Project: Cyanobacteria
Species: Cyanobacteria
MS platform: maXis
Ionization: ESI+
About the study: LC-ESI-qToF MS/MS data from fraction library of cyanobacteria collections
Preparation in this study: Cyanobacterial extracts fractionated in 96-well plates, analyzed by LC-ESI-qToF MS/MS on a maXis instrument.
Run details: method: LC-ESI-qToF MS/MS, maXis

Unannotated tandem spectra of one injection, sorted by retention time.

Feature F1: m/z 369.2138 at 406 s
367.225 = 100
121.068 = 90
197.052 = 82
211.069 = 81
257.031 = 79
301.163 = 76
351.222 = 75
193.125 = 73
236.203 = 73
257.130 = 70
141.065 = 69
207.008 = 69
327.225 = 69
130.162 = 66
151.149 = 66
190.105 = 66
219.172 = 61
339.143 = 61

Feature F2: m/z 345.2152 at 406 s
343.223 = 100
329.244 = 82
191.139 = 73
157.114 = 57
160.133 = 54
329.009 = 53
133.104 = 50
117.071 = 47
207.999 = 47
155.091 = 45
129.072 = 44
307.254 = 44
287.207 = 43
283.162 = 42
111.079 = 41
135.083 = 41
153.068 = 41
249.169 = 40

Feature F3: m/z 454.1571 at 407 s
436.180 = 100
181.199 = 70
452.280 = 63
407.704 = 62
349.245 = 60
347.148 = 58
283.155 = 55
198.047 = 54
173.157 = 50
438.177 = 50
272.169 = 50
371.256 = 50
195.132 = 49
452.189 = 49
196.049 = 48
280.120 = 48
439.198 = 47
158.116 = 46

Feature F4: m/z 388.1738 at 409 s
325.213 = 100
149.022 = 89
167.088 = 52
385.237 = 49
331.189 = 48
149.133 = 47
386.235 = 47
271.989 = 45
271.131 = 45
167.033 = 42
259.106 = 37
385.293 = 37
351.144 = 36
280.990 = 36
321.243 = 36
135.113 = 35
244.012 = 35
367.171 = 34

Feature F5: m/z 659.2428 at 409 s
538.298 = 100
537.287 = 96
388.189 = 94
226.963 = 83
307.092 = 81
558.254 = 65
657.453 = 65
146.107 = 64
243.934 = 64
283.158 = 64
536.305 = 64
614.252 = 63
571.227 = 62
247.129 = 59
460.246 = 59
631.282 = 59
391.219 = 56
542.840 = 56

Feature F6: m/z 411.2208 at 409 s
253.136 = 100
235.123 = 21
289.125 = 12
378.216 = 12
133.109 = 11
91.017 = 10
211.107 = 10
139.111 = 9
289.247 = 9
299.277 = 9
199.149 = 9
345.249 = 9
298.166 = 9
369.172 = 9
157.094 = 8
179.059 = 8
151.030 = 8
238.047 = 8

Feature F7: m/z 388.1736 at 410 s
309.205 = 100
385.233 = 55
88.005 = 45
194.083 = 45
109.107 = 40
141.070 = 38
149.027 = 38
222.149 = 36
225.040 = 36
125.136 = 35
347.123 = 35
167.035 = 34
291.196 = 33
299.161 = 33
386.304 = 33
106.075 = 32
311.220 = 32
257.118 = 31

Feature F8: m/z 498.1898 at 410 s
496.266 = 100
384.181 = 38
478.263 = 27
198.087 = 21
352.218 = 19
151.987 = 17
171.025 = 16
192.076 = 16
237.177 = 15
228.092 = 15
111.048 = 14
226.956 = 14
482.241 = 14
192.043 = 14
249.101 = 14
257.121 = 14
305.102 = 13
426.722 = 13

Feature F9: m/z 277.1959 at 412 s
163.147 = 100
207.136 = 98
259.203 = 79
135.118 = 75
121.102 = 69
221.152 = 69
235.167 = 63
181.124 = 59
119.083 = 58
105.072 = 56
217.195 = 56
161.097 = 52
147.115 = 50
149.132 = 47
109.097 = 45
133.102 = 44
161.133 = 44
195.140 = 40

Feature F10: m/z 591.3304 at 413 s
315.164 = 100
333.177 = 23
316.164 = 17
380.167 = 10
516.103 = 9
299.189 = 8
457.156 = 8
279.143 = 7
589.281 = 7
246.096 = 7
130.153 = 7
312.215 = 7
322.221 = 7
254.112 = 7
319.160 = 7
310.025 = 7
317.198 = 7
318.241 = 7

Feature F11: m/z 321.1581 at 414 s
277.181 = 100
319.224 = 52
249.184 = 37
306.251 = 18
305.253 = 17
278.187 = 14
231.178 = 14
207.175 = 13
191.181 = 11
151.111 = 10
301.205 = 10
149.139 = 10
223.167 = 10
103.042 = 10
260.209 = 10
273.185 = 10
176.134 = 9
161.135 = 9

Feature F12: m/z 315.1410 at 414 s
137.100 = 100
121.105 = 95
151.010 = 92
188.148 = 90
243.078 = 89
179.072 = 84
235.202 = 84
263.096 = 84
279.126 = 82
135.117 = 77
211.148 = 77
313.180 = 77
120.998 = 76
249.222 = 76
259.210 = 76
97.100 = 74
107.016 = 73
133.102 = 73

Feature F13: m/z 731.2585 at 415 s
377.230 = 100
378.234 = 23
379.238 = 6
727.463 = 5

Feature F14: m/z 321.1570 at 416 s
319.218 = 100
277.180 = 91
131.085 = 40
305.248 = 35
278.186 = 34
319.157 = 33
138.062 = 28
243.143 = 26
137.059 = 26
249.184 = 26
263.235 = 23
299.195 = 22
257.185 = 22
207.174 = 21
216.155 = 21
189.135 = 21
201.159 = 20
300.880 = 20

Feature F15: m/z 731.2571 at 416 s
377.229 = 100
378.228 = 39
379.235 = 27
657.277 = 20
727.467 = 14
638.322 = 8
703.294 = 8
299.198 = 8
380.244 = 8
660.297 = 7
384.224 = 7
659.293 = 7
658.282 = 7
728.455 = 7
363.252 = 6
729.670 = 6
405.202 = 6
276.202 = 6

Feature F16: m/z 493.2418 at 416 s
475.264 = 100
341.210 = 74
221.192 = 66
254.078 = 46
476.331 = 38
186.118 = 36
391.228 = 36
490.305 = 36
399.182 = 35
347.271 = 34
279.232 = 34
409.230 = 33
311.136 = 32
369.172 = 32
53.907 = 31
403.230 = 31
136.054 = 30
244.136 = 30

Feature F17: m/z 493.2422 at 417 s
341.210 = 100
475.268 = 47
476.270 = 46
491.219 = 42
181.026 = 28
309.878 = 27
221.112 = 25
453.337 = 24
472.306 = 23
248.119 = 23
239.191 = 22
383.171 = 22
491.283 = 22
105.078 = 21
206.142 = 21
321.185 = 21
451.247 = 21
255.080 = 20

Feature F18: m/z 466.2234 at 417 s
464.281 = 100
254.144 = 36
217.051 = 35
302.152 = 35
133.067 = 35
253.158 = 33
281.167 = 32
242.089 = 31
463.784 = 31
172.954 = 30
155.069 = 29
374.178 = 29
386.152 = 29
450.195 = 28
314.138 = 28
409.189 = 28
387.256 = 27
146.962 = 26

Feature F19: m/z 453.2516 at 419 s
221.191 = 100
222.193 = 17
319.230 = 7
451.318 = 6
450.266 = 6
278.216 = 6
223.191 = 5
123.079 = 5
320.228 = 4
451.282 = 4

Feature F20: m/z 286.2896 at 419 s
284.329 = 100
220.932 = 29
267.106 = 16
253.073 = 15
158.111 = 15
206.971 = 13
136.974 = 13
238.032 = 13
169.877 = 12
173.134 = 12
268.265 = 12
268.299 = 11
269.297 = 10

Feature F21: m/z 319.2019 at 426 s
317.213 = 100
317.109 = 73
179.077 = 67
187.140 = 56
139.040 = 53
144.095 = 53
290.277 = 53
239.154 = 52
176.081 = 50
121.101 = 46
170.025 = 46
95.091 = 46
153.057 = 46
155.183 = 46
119.083 = 45
151.079 = 45
193.087 = 45
183.099 = 43

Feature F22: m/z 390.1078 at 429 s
149.019 = 100
174.131 = 60
323.276 = 58
119.080 = 55
161.067 = 55
333.261 = 54
217.195 = 53
259.094 = 52
291.163 = 52
312.275 = 52
189.097 = 51
349.254 = 49
387.198 = 49
100.931 = 48
175.117 = 48
317.206 = 48
356.182 = 48
387.244 = 48

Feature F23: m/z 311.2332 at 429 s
309.205 = 100
266.103 = 89
275.208 = 78
207.106 = 70
249.192 = 68
185.004 = 66
253.190 = 66
164.121 = 62
309.127 = 62
226.036 = 59
238.862 = 55
211.136 = 51
193.181 = 49
291.160 = 48
295.258 = 48

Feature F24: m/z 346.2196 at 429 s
153.053 = 100
154.065 = 95
250.148 = 93
344.215 = 93
207.103 = 85
135.079 = 81
241.078 = 78
344.273 = 78
138.064 = 76
160.134 = 76
187.151 = 76
191.107 = 74
129.073 = 72
275.083 = 71
157.105 = 69
197.133 = 69
199.110 = 69
343.202 = 69

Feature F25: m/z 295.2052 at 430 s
160.132 = 100
147.080 = 73
158.966 = 51
293.210 = 51
293.244 = 34
241.186 = 33
179.163 = 31
217.204 = 30
224.072 = 30
169.013 = 28
244.149 = 28
125.058 = 26
147.112 = 25
149.027 = 24
221.151 = 24
122.071 = 23
139.001 = 23
168.079 = 23

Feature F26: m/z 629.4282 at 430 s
341.208 = 100
311.255 = 47
342.212 = 33
309.204 = 14
343.223 = 13
319.232 = 12
337.955 = 9
491.073 = 8
345.245 = 8
307.219 = 8
161.061 = 8
329.241 = 8
314.208 = 7
313.165 = 7
359.214 = 7
312.264 = 7
465.358 = 7
492.251 = 7

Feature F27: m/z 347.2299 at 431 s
345.242 = 100
159.116 = 9
307.275 = 9
345.309 = 8
129.068 = 8
131.085 = 8
327.229 = 8
137.056 = 7
227.179 = 7
199.054 = 7
209.115 = 7
271.891 = 7
123.117 = 7
131.954 = 7
193.128 = 7
194.094 = 6
285.168 = 6
140.105 = 6

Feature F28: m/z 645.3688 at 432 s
341.209 = 100
327.196 = 95
329.205 = 21
342.215 = 20
325.208 = 16
641.379 = 12
328.202 = 11
330.215 = 8
228.940 = 8
207.106 = 8
327.242 = 8
238.085 = 7
249.959 = 7
357.181 = 7
505.720 = 7
629.400 = 7
158.970 = 7
182.165 = 7

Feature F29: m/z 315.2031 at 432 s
159.131 = 100
139.076 = 98
303.187 = 93
312.258 = 91
139.042 = 89
158.963 = 88
176.079 = 88
123.117 = 86
125.059 = 86
207.097 = 86
313.209 = 82
149.134 = 81
273.184 = 81
143.089 = 79
149.046 = 75
179.065 = 75
267.158 = 75
313.281 = 75

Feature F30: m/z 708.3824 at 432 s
390.217 = 100
392.213 = 38
391.219 = 32
390.140 = 22
389.262 = 19
341.211 = 13
392.135 = 9
391.286 = 8
389.200 = 7
391.150 = 7
347.258 = 7
387.254 = 7
393.224 = 7
307.191 = 6
409.177 = 6
327.200 = 6
568.218 = 6
243.130 = 6

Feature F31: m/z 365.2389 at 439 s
332.175 = 100
187.112 = 60
145.065 = 27
263.160 = 24
159.119 = 24
161.130 = 24
169.100 = 23
145.101 = 21
154.078 = 15
204.140 = 15
119.084 = 14
117.068 = 13
144.098 = 13
333.175 = 13
216.141 = 12
159.076 = 12
188.108 = 12
158.068 = 12

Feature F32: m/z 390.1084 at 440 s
387.249 = 100
388.261 = 67
149.023 = 51
261.145 = 49
356.151 = 48
354.161 = 46
279.166 = 44
192.143 = 41
352.151 = 41
188.113 = 40
333.665 = 39
360.226 = 38
347.253 = 37
355.163 = 37
167.037 = 36
322.004 = 36
324.224 = 34
229.025 = 34

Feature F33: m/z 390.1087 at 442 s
354.155 = 100
149.018 = 93
387.201 = 82
356.161 = 80
276.113 = 76
371.240 = 76

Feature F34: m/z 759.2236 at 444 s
390.137 = 100
392.133 = 63
391.135 = 37
393.135 = 26
394.130 = 16
462.208 = 12
613.834 = 9
394.299 = 8
369.207 = 8
395.308 = 8
343.968 = 7
347.210 = 7
371.148 = 7
465.285 = 7
313.210 = 7
561.310 = 7
697.455 = 7
393.790 = 7

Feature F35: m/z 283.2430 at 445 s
219.210 = 100
237.220 = 85
238.227 = 28
135.116 = 21
125.096 = 20
149.132 = 18
121.102 = 16
220.211 = 16
137.130 = 15
123.116 = 14
111.116 = 14
163.145 = 13
177.167 = 13
167.140 = 11
118.101 = 8
143.111 = 8
227.201 = 8
107.973 = 8

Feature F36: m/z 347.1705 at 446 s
345.241 = 100
301.215 = 88
345.154 = 57
345.182 = 47
146.095 = 43
253.222 = 42
288.156 = 40
344.175 = 40
129.070 = 40
284.185 = 40
309.211 = 40
161.097 = 38
303.225 = 38
125.058 = 37
197.044 = 37
258.182 = 36
195.096 = 35
210.105 = 35

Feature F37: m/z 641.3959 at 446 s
341.179 = 100
639.406 = 24
321.261 = 22
359.191 = 14
323.250 = 13
342.183 = 12
337.131 = 11
387.162 = 11
343.228 = 11
201.035 = 10
272.098 = 10
343.185 = 10
203.060 = 9
279.219 = 9
577.398 = 9
347.196 = 9
324.274 = 9
146.038 = 9

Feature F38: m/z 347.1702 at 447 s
345.234 = 100
304.133 = 55
219.070 = 52
285.098 = 51
143.091 = 50
345.287 = 50
170.044 = 48
313.253 = 48
217.110 = 47
345.147 = 47
111.042 = 46
131.085 = 46
285.249 = 46
283.243 = 45
201.075 = 43
175.009 = 42
275.205 = 42
149.131 = 41

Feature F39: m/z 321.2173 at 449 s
319.227 = 100
317.179 = 22
319.293 = 20
318.185 = 17
191.143 = 17
319.146 = 16
177.122 = 16
249.227 = 13

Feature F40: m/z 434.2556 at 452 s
374.265 = 100
164.976 = 61
375.263 = 60
313.249 = 57
117.071 = 51
357.207 = 51
365.117 = 51
277.212 = 48
355.082 = 45
135.019 = 44
173.132 = 44
338.024 = 43
148.988 = 42
231.134 = 42
269.100 = 42
294.151 = 42
406.197 = 42
281.047 = 41

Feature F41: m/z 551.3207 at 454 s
323.196 = 100
324.199 = 29
546.357 = 11
529.344 = 11
549.298 = 10
335.184 = 9
490.323 = 9
510.333 = 8
241.090 = 8
303.180 = 8
548.360 = 8
511.350 = 8
253.075 = 8
531.388 = 8
227.060 = 7
540.850 = 7
158.001 = 7
212.016 = 7

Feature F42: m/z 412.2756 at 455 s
352.285 = 100
353.287 = 52
144.100 = 32
317.176 = 22
209.132 = 12
209.187 = 11
387.168 = 11
207.099 = 11
279.232 = 10
352.751 = 10
142.083 = 9
369.147 = 9
127.150 = 9
97.105 = 8
121.102 = 8
369.208 = 8
371.150 = 8
231.177 = 8

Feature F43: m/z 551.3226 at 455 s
323.196 = 100
324.198 = 43
317.176 = 18
510.362 = 16
549.340 = 14
282.125 = 13
546.367 = 12
417.201 = 10
102.949 = 10
320.164 = 10
318.185 = 10
324.223 = 10
86.023 = 9
339.186 = 9
129.990 = 9
200.103 = 9
134.068 = 8
285.186 = 8

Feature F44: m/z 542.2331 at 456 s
317.179 = 100
335.191 = 55
273.180 = 31
211.202 = 30
205.120 = 29
320.145 = 24
359.178 = 23
336.198 = 22
434.288 = 21
280.080 = 18
499.352 = 18
499.419 = 17
539.856 = 17
147.085 = 16
187.114 = 16
214.162 = 15
246.118 = 13
207.080 = 13

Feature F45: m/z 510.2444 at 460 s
507.326 = 100
508.294 = 74
508.332 = 67
361.246 = 64
259.130 = 63
231.062 = 57
382.133 = 56
311.312 = 55
318.163 = 54
287.114 = 53
438.292 = 53
267.172 = 52
145.109 = 50
179.064 = 50
278.253 = 50
331.186 = 50
332.114 = 50
507.385 = 50

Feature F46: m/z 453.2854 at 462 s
450.264 = 100
371.257 = 46
159.118 = 42
395.423 = 40
372.256 = 40
137.096 = 37
208.146 = 37
249.104 = 37
352.265 = 35
405.255 = 35
158.099 = 34
381.141 = 34
231.089 = 34
409.314 = 34
271.153 = 33
205.152 = 32
214.914 = 32
233.171 = 32

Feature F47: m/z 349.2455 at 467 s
347.252 = 100
347.188 = 48
293.176 = 44
95.091 = 42
274.199 = 42
257.173 = 38
287.927 = 37
251.203 = 37
309.192 = 37
116.985 = 36
151.103 = 35
334.282 = 35
139.116 = 34
245.020 = 34
302.214 = 34
261.147 = 33
187.056 = 33
309.147 = 33

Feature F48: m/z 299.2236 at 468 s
283.260 = 100
292.863 = 85
196.120 = 82
214.183 = 75
163.144 = 72
184.109 = 71
143.112 = 69
168.145 = 68
238.224 = 68
295.973 = 68
137.096 = 65
243.168 = 65
280.231 = 65
283.180 = 65
220.211 = 63
265.256 = 63
279.037 = 63
119.080 = 62

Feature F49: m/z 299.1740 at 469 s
220.213 = 100
149.095 = 86
263.233 = 82
107.088 = 71
137.128 = 70
98.108 = 68
238.222 = 68
136.119 = 65
237.222 = 62
163.144 = 58
256.232 = 58
211.061 = 56
109.063 = 55
135.118 = 52
201.182 = 52
297.235 = 52
111.084 = 51
259.289 = 48

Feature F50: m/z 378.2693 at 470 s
311.185 = 100
293.180 = 66
299.194 = 50
317.206 = 30
300.195 = 28
335.218 = 27
330.194 = 23
329.199 = 22
287.056 = 20
312.193 = 20
216.161 = 19
159.116 = 19
254.033 = 18
267.207 = 18
223.149 = 17
311.228 = 17
215.101 = 16
218.143 = 16

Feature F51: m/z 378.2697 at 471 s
311.188 = 100
293.180 = 100
329.201 = 54
299.194 = 44
339.185 = 28
182.061 = 26
337.145 = 22
338.244 = 21
179.077 = 20
375.257 = 20
273.133 = 20
235.165 = 19
323.281 = 19
209.132 = 19
300.196 = 19
336.227 = 18
198.104 = 18
263.193 = 17

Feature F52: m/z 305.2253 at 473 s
131.088 = 100
163.148 = 82
135.120 = 69
137.131 = 69
107.083 = 60
263.202 = 58
149.132 = 58
209.151 = 53
235.169 = 47
190.124 = 46
228.047 = 45
189.165 = 44
167.110 = 42
287.238 = 42
93.069 = 41
159.116 = 41
151.111 = 39
207.138 = 39

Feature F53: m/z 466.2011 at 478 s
385.238 = 100
463.273 = 89
463.778 = 75
293.838 = 69
409.273 = 68
135.005 = 67
153.060 = 64
217.110 = 64
406.293 = 63
424.175 = 63
198.965 = 61
270.097 = 60
334.184 = 60
448.118 = 60
291.231 = 59
417.384 = 57
463.421 = 57
353.173 = 56

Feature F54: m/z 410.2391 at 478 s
299.190 = 100
368.201 = 83
131.088 = 79
267.230 = 78
255.113 = 74
141.051 = 71
225.056 = 68
116.073 = 67
281.922 = 67
345.195 = 67
244.156 = 63
220.126 = 62
226.123 = 61
403.723 = 61
114.944 = 58
173.093 = 58
312.194 = 58
205.121 = 55

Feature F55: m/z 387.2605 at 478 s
369.280 = 100
203.106 = 26
370.285 = 26
344.225 = 21
245.149 = 16
177.091 = 15
217.121 = 14
205.194 = 13
259.170 = 13
220.143 = 12
385.287 = 12
134.094 = 12
219.137 = 12
163.072 = 11
371.287 = 11
201.128 = 11
231.138 = 11
177.167 = 11

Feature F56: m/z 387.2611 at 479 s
369.279 = 100
370.280 = 30
245.151 = 26
219.141 = 17
313.216 = 17
231.138 = 14
344.234 = 13
217.121 = 13
259.123 = 12
220.134 = 11
134.099 = 11
137.131 = 10
147.126 = 10
259.170 = 10
163.079 = 10
175.146 = 10
151.079 = 9
98.102 = 8

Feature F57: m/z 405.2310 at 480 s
281.181 = 100
337.209 = 62
397.169 = 50
123.115 = 42
299.185 = 42
187.151 = 41
164.986 = 40
275.152 = 40
159.163 = 40
370.163 = 40
265.049 = 39
343.220 = 39
173.134 = 38
327.179 = 38
392.674 = 38
359.180 = 36
255.895 = 35
391.259 = 34

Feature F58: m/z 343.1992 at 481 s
310.242 = 100
317.204 = 95
284.148 = 90
143.086 = 81
300.332 = 81
247.064 = 79
165.160 = 77
257.035 = 77
256.216 = 73
297.158 = 73
325.784 = 71
322.682 = 69
323.165 = 69
327.193 = 69
165.129 = 68
340.685 = 68
155.007 = 64
297.213 = 63

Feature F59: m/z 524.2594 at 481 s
522.596 = 100
270.315 = 40
134.017 = 33
360.177 = 33
330.184 = 22
388.125 = 22
522.660 = 20
205.120 = 20
261.080 = 20
506.302 = 20
332.178 = 20
234.077 = 19
303.263 = 19
276.159 = 18
299.195 = 17
485.213 = 17
521.869 = 17
208.060 = 17

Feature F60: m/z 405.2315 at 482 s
299.193 = 100
403.281 = 60
400.778 = 50
390.296 = 50
375.122 = 48
327.233 = 47
175.106 = 43
175.148 = 42
205.155 = 42
293.197 = 41
317.167 = 41
179.032 = 40
337.268 = 40
345.187 = 40
147.114 = 39
177.115 = 39
111.119 = 37
189.162 = 37

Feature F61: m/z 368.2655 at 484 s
299.193 = 100
122.099 = 98
250.035 = 97
285.111 = 97
102.099 = 95
143.169 = 93
213.095 = 90
229.130 = 90
301.188 = 84
366.262 = 79
329.230 = 74
366.323 = 72
256.076 = 71
281.183 = 71
307.055 = 71
317.214 = 71
366.296 = 71
143.992 = 69

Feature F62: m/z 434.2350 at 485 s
166.092 = 100
349.209 = 97
431.263 = 97
393.219 = 93
387.247 = 79
107.969 = 72
207.106 = 72
391.213 = 63
404.218 = 62
143.050 = 59
221.124 = 57
375.808 = 56
220.099 = 55
365.706 = 55
317.113 = 54
414.705 = 54
128.955 = 52
254.020 = 52

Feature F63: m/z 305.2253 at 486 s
207.138 = 100
287.237 = 91
221.151 = 77
167.106 = 63
235.169 = 62
259.204 = 60
288.241 = 57
223.168 = 54
151.150 = 53
245.228 = 49
161.100 = 45
149.098 = 41
191.176 = 41
119.088 = 39
289.234 = 35
303.226 = 33
163.150 = 32
217.159 = 32

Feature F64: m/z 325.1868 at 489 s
169.126 = 100
246.102 = 97
263.196 = 93
263.234 = 90
287.198 = 88
323.246 = 88
153.098 = 87
201.021 = 83
227.185 = 83
151.113 = 80
161.117 = 80
109.103 = 78
277.102 = 78
205.183 = 77
317.145 = 77
142.979 = 73
279.225 = 72
281.184 = 72

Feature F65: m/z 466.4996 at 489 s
464.276 = 100
464.388 = 27
159.121 = 17
291.200 = 17
149.058 = 17
121.101 = 16
167.081 = 16
264.223 = 16
172.956 = 16
240.152 = 16
289.136 = 16
434.235 = 16
464.773 = 16
424.957 = 15
431.387 = 15
171.064 = 15
304.074 = 15
318.251 = 15

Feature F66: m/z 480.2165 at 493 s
478.326 = 100
237.127 = 99
148.077 = 78
399.215 = 76
216.932 = 72
359.234 = 69
442.299 = 69
358.213 = 67
210.118 = 62
211.151 = 62
375.285 = 62
446.292 = 61
474.277 = 60
381.267 = 58
280.218 = 57
161.138 = 56
410.302 = 56
476.802 = 56

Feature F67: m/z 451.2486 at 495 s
389.282 = 100
390.285 = 63
448.282 = 36
345.901 = 27
317.904 = 27
423.704 = 25
159.121 = 23
322.050 = 22
232.901 = 22
187.148 = 20
335.884 = 20
183.117 = 20
449.200 = 19
288.095 = 19
114.101 = 18
151.150 = 18
256.025 = 18
173.155 = 18

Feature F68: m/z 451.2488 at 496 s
448.283 = 100
389.282 = 91
449.283 = 40
390.286 = 35
419.254 = 16
146.112 = 11
449.198 = 11
226.961 = 10
354.179 = 9
413.263 = 9
389.204 = 9
391.285 = 9
229.154 = 9
247.134 = 9
420.240 = 9
428.228 = 9
254.135 = 8
291.234 = 8

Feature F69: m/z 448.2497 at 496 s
389.282 = 100
445.320 = 56
409.286 = 51
446.249 = 43
369.907 = 42
145.094 = 40
212.088 = 39
406.273 = 38
380.819 = 37
332.110 = 36
105.066 = 36
390.278 = 36
131.083 = 35
178.131 = 34
370.208 = 34
411.345 = 33
186.093 = 33
299.257 = 32

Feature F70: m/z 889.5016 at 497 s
464.278 = 100
448.282 = 67
465.279 = 31
449.285 = 20

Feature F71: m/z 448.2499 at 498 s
389.282 = 100
190.096 = 73
224.143 = 70
220.128 = 69
383.277 = 66
251.039 = 65
445.282 = 65
212.146 = 64
269.064 = 60
91.051 = 58
210.094 = 58
106.026 = 57
158.923 = 55
145.063 = 53
234.150 = 52
313.210 = 52
368.168 = 52
159.116 = 49

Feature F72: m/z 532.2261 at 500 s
464.276 = 100
465.280 = 39
119.084 = 10
466.279 = 9
289.132 = 7
465.122 = 6
380.307 = 6
490.341 = 6
529.301 = 5
530.383 = 5
529.385 = 5
201.080 = 5
381.239 = 5
464.221 = 5
234.077 = 5
529.272 = 5
128.012 = 5
136.054 = 5

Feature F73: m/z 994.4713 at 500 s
553.256 = 100
554.259 = 37
464.278 = 17
465.279 = 9
555.259 = 7

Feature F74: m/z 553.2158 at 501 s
551.351 = 100
342.377 = 64
535.254 = 64
426.214 = 62
519.092 = 62
128.060 = 58
528.481 = 58
399.223 = 56
203.040 = 53
219.079 = 53
243.137 = 51
252.881 = 51
283.267 = 51
419.183 = 51
386.924 = 49
471.223 = 49
130.110 = 48
468.265 = 48
